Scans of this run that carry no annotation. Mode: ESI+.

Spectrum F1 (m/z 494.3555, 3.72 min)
452.3671, 39
451.3669, 199
450.3635, 707
407.2851, 23
393.2943, 39
392.2907, 267
391.2882, 999
251.1242, 119
114.0507, 20
113.0465, 260
95.0338, 200

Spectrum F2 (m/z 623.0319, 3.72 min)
623.0316, 999
558.0153, 247
541.0085, 82
540.0043, 688
477.9850, 298
475.9905, 148
457.9785, 41
455.9840, 130
415.9641, 110
413.9711, 88
395.9615, 35
393.9613, 134
351.9518, 60
331.9456, 57
289.9302, 46
125.9686, 38

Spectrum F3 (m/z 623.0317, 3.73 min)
623.0322, 999
558.0139, 273
541.0071, 89
540.0027, 856
478.9798, 50
477.9849, 277
475.9897, 195
457.9748, 49
455.9821, 145
415.9671, 88
413.9711, 98
393.9641, 158
351.9501, 72
331.9445, 94
290.9162, 40
289.9307, 50
269.9238, 41

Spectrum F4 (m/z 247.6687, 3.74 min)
229.2201, 350
228.2164, 999
202.1980, 240
198.1066, 834
177.1199, 171
139.0279, 725
138.9862, 125
130.9789, 149
121.0166, 221
111.0543, 100
106.0610, 440
102.0687, 112
97.0145, 289
93.0152, 110
69.0405, 156

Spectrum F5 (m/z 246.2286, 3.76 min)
246.2282, 999
229.2188, 39
228.2170, 235
219.0926, 11
202.1984, 35
199.1070, 12
198.1062, 51
186.0852, 18
184.1884, 21
180.1581, 14
163.1302, 18
143.0640, 12
139.0273, 66
121.0150, 60
120.0601, 14
117.0458, 13
107.0621, 16
106.0606, 109
102.0669, 38
95.0579, 18
95.0335, 13
88.0484, 132
71.0415, 12
70.0361, 28

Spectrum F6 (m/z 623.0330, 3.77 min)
623.0319, 999
559.0183, 44
558.0167, 197
541.0076, 112
540.0047, 842
478.9869, 38
477.9851, 277
475.9895, 148
457.9796, 63
455.9826, 140
415.9648, 85
413.9709, 128
393.9637, 155
351.9512, 67
331.9445, 104
289.9304, 48

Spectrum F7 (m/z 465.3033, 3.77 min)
465.3027, 429
463.2836, 70
448.2802, 56
446.2382, 65
444.2455, 83
422.3120, 455
421.3094, 999
405.2902, 143
404.2838, 559
387.2739, 145
386.2778, 237
380.2922, 77
379.2933, 124
369.2468, 86
363.2632, 97
362.2590, 298
344.2516, 311
326.2323, 64
308.2097, 80
307.2051, 118
290.1947, 129
272.1704, 62
271.1717, 63
265.1719, 57
252.1481, 52
248.1493, 55
234.1723, 57
190.1437, 89
168.0542, 61
152.0354, 70
150.1083, 85
146.0959, 53
134.0759, 56
115.0774, 95
114.0769, 199
112.0611, 69

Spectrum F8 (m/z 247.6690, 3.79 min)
229.2223, 25
229.1545, 54
228.2185, 51
217.1533, 59
205.1549, 29
200.1115, 24
199.1104, 69
198.1058, 675
192.0703, 27
189.1197, 93
178.0571, 30
154.1120, 75
141.1040, 39
140.0304, 78
139.0287, 999
133.0548, 65
130.9832, 41
124.0614, 26
121.0770, 72
121.0505, 25
121.0159, 407
107.0600, 34
102.0654, 45
97.0129, 103
95.0588, 31
95.0344, 280
93.0444, 34
91.0317, 31
81.0413, 66
79.0262, 29
71.0601, 29

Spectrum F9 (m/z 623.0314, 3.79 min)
623.0316, 999
559.0181, 35
558.0163, 232
541.0064, 62
540.0045, 703
477.9844, 304
475.9919, 136
457.9802, 41
455.9832, 133
415.9659, 86
413.9720, 82
393.9631, 126
351.9499, 48
331.9456, 68
289.9322, 43

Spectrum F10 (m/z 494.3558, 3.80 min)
491.3001, 60
463.3084, 47
451.3689, 183
450.3622, 598
450.2874, 55
420.3173, 50
419.2983, 126
406.2972, 62
392.2897, 333
391.2883, 999
141.1059, 70
95.0347, 371

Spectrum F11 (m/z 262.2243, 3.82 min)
262.2245, 273
244.2117, 48
215.2020, 160
214.2006, 999
118.0621, 59
88.0483, 195

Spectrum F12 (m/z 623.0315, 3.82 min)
623.0317, 999
558.0147, 283
541.0074, 103
540.0042, 798
478.9860, 46
477.9863, 330
475.9890, 135
457.9786, 48
455.9802, 123
415.9661, 97
413.9706, 101
393.9642, 167
351.9502, 46
331.9442, 72

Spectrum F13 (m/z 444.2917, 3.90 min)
442.3100, 84
427.2477, 61
273.1749, 205
272.1729, 999
254.1659, 76
227.1633, 101
226.1629, 218
152.0361, 101
142.0294, 102
136.0224, 68
130.0253, 56
123.0919, 62
98.9485, 75
93.0417, 55
84.0169, 101

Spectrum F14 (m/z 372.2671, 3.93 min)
311.9335, 40
201.1519, 89
201.0981, 49
200.1473, 999
154.1372, 144
124.0615, 50

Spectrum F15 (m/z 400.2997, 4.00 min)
229.1837, 134
228.1803, 999
226.1639, 38
210.1687, 122
142.1377, 86
98.0341, 178

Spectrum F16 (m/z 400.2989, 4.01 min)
400.3006, 21
229.1846, 128
228.1812, 999
226.1640, 45
210.1692, 166
142.1364, 123
98.0340, 322
87.0166, 32

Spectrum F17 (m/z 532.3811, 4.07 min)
532.3810, 391
530.3663, 151
529.4412, 85
515.3824, 60
514.3694, 170
513.3643, 61
512.3542, 411
494.3457, 131
435.2457, 53
430.2775, 94
412.2654, 50
391.2449, 54
390.2363, 260
372.2316, 58
237.1413, 213
236.1347, 999
214.1761, 59
81.0421, 68

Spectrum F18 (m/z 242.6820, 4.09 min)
169.1084, 49
168.1045, 657
158.9759, 33
151.0765, 460
134.0505, 75
130.0995, 34
126.0814, 61
110.0551, 103
109.0512, 999
109.0304, 39
107.0634, 47

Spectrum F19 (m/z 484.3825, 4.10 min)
484.3821, 999
482.3202, 102
469.3574, 73
468.3539, 190
467.3543, 379
465.3135, 77
464.3170, 414
447.3013, 81
446.3036, 169
442.3580, 194
428.2941, 141
426.3354, 290
425.3315, 708
411.2776, 43
410.2817, 67
398.2832, 68
344.2691, 130
326.2560, 106
311.2020, 41
308.2465, 49
302.2581, 118
296.2481, 55
234.1543, 41
225.1434, 53
216.0737, 55
206.0877, 199
167.0640, 42
152.0862, 53
151.0771, 125
126.0311, 85
121.0418, 42
109.0523, 386
84.0175, 50

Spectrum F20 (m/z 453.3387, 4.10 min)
453.3364, 368
451.3085, 38
436.3304, 351
435.3272, 999
434.2960, 59
418.3003, 63
387.1947, 33
377.2795, 50
376.2739, 157
357.2780, 44
261.2078, 41
243.1960, 49
177.1475, 38
175.0997, 226
173.1137, 33
159.0777, 51
158.0722, 321
148.9924, 32
131.0633, 32
130.0745, 64
116.0468, 150
115.0626, 41
114.0760, 49
109.0751, 46
97.0466, 44
95.0602, 47
93.0437, 74
70.0380, 44

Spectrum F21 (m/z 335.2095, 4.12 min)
335.2081, 999
333.1609, 316
317.2005, 544
315.1577, 66
279.1478, 63
229.0930, 50

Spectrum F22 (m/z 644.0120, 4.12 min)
351.1733, 43
336.2130, 112
335.2099, 999
333.1902, 29
333.1652, 38
331.1801, 35
317.1989, 142

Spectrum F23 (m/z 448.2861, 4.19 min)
448.2920, 102
446.3072, 196
429.2675, 45
400.2747, 37
333.1698, 32
153.0397, 111
152.0365, 999
150.0564, 145
141.1027, 36
132.0767, 38
123.0587, 42
107.0598, 36
83.0590, 40

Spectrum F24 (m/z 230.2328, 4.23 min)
230.2328, 999
212.2216, 288
176.9826, 35

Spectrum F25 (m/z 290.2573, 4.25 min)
290.2572, 400
272.2452, 46
243.2365, 148
242.2332, 999
122.0573, 50
118.0622, 90
88.0484, 214

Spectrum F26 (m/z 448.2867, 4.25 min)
448.2865, 132
431.2785, 43
430.2759, 167
153.0368, 69
152.0356, 999
135.0076, 32

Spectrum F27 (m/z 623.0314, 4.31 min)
623.0319, 999
559.0109, 41
558.0153, 297
541.0052, 108
540.0029, 953
477.9863, 412
475.9902, 193
457.9787, 58
455.9826, 167
415.9663, 100
413.9707, 138
395.9602, 45
393.9636, 191
353.9484, 47
351.9524, 97
331.9447, 108
290.9162, 43
289.9325, 52
269.9250, 42

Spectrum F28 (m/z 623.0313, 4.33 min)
623.0315, 999
558.0137, 280
541.0058, 110
540.0036, 944
478.9808, 41
477.9850, 340
475.9894, 198
457.9775, 56
455.9821, 170
415.9684, 123
413.9707, 136
393.9638, 192
353.9475, 51
351.9501, 62
331.9449, 97
329.9461, 45
289.9324, 41
267.9295, 42

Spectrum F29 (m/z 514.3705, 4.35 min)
512.3562, 212
512.3110, 23
511.2499, 54
498.3637, 77
497.3639, 227
496.3614, 598
495.3507, 65
494.3411, 169
479.3715, 21
478.3494, 168
477.3326, 28
476.3253, 42
319.2142, 74
244.0645, 23
237.1372, 89
236.1342, 999
215.0010, 71

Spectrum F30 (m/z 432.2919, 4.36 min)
432.2925, 219
414.2788, 26
385.1820, 28
367.1698, 66
349.1595, 57
331.1459, 23
138.0273, 33
137.0238, 456
136.0392, 999
83.0583, 23

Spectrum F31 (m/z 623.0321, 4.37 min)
623.0315, 999
558.0143, 248
541.0083, 96
540.0042, 832
478.9828, 49
477.9856, 320
475.9906, 166
455.9824, 170
415.9658, 85
413.9706, 109
393.9636, 157
351.9508, 60
335.2097, 54
334.2863, 42
331.9471, 91
289.9305, 60
277.2039, 40
275.1862, 64
269.9235, 47

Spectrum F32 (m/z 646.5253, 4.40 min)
351.1759, 37
337.2178, 38
336.2910, 23
336.2124, 167
335.2892, 174
335.2094, 999
334.2858, 947
334.1972, 40
333.1945, 133
317.2770, 54
316.2740, 221
298.2604, 56
90.0277, 23

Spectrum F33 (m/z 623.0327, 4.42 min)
623.0319, 999
558.0142, 283
541.0096, 98
540.0024, 802
477.9840, 338
475.9884, 172
457.9808, 45
455.9813, 132
415.9659, 105
413.9730, 95
393.9629, 165
351.9500, 57
331.9441, 72
287.9358, 49

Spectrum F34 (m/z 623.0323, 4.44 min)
623.0312, 999
558.0151, 226
541.0079, 68
540.0031, 763
478.9881, 37
477.9865, 259
475.9877, 172
457.9770, 58
455.9817, 151
415.9647, 101
413.9716, 80
393.9619, 180
353.9460, 36
351.9513, 67
331.9445, 85
289.9308, 36

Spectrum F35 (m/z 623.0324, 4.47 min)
623.0307, 999
558.0164, 279
541.0054, 77
540.0037, 756
477.9862, 249
475.9890, 141
457.9820, 54
455.9827, 126
415.9679, 82
413.9727, 74
393.9651, 143
353.9485, 36
351.9494, 52
333.9423, 36
331.9435, 105
289.9317, 55

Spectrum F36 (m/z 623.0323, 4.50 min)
623.0325, 999
558.0154, 243
541.0062, 85
540.0035, 774
478.9859, 41
477.9836, 289
475.9889, 149
457.9783, 54
455.9824, 159
415.9662, 111
413.9701, 102
393.9650, 160
373.9554, 41
353.9476, 39
351.9496, 57
331.9432, 106
329.9499, 38
290.9182, 50
289.9315, 53
125.9678, 36

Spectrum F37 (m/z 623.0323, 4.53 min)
623.0311, 999
558.0144, 244
541.0061, 99
540.0034, 822
477.9869, 295
475.9922, 174
457.9803, 41
455.9820, 131
415.9661, 98
413.9711, 120
395.9597, 41
393.9630, 154
353.9452, 43
351.9536, 63
331.9448, 113
289.9318, 49

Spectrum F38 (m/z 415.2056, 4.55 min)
135.0585, 165
133.0424, 25
120.0650, 92
119.0616, 999
117.0449, 32
107.0605, 114
91.0270, 48

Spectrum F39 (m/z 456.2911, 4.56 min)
141.0166, 69
140.0124, 999
123.0031, 23
121.9999, 356
112.0147, 120
94.0019, 45

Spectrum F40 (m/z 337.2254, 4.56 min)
337.2241, 999
335.2104, 112
241.0914, 46
107.0240, 55

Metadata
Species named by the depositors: Several mushrooms species
MS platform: impact HD
Study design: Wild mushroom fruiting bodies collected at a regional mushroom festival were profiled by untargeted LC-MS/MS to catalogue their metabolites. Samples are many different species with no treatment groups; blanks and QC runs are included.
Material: mushroom fruiting body tissue
Setting: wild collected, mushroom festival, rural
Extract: methanol
Project: Mount Pisgah Mushrooms 2019 Samples
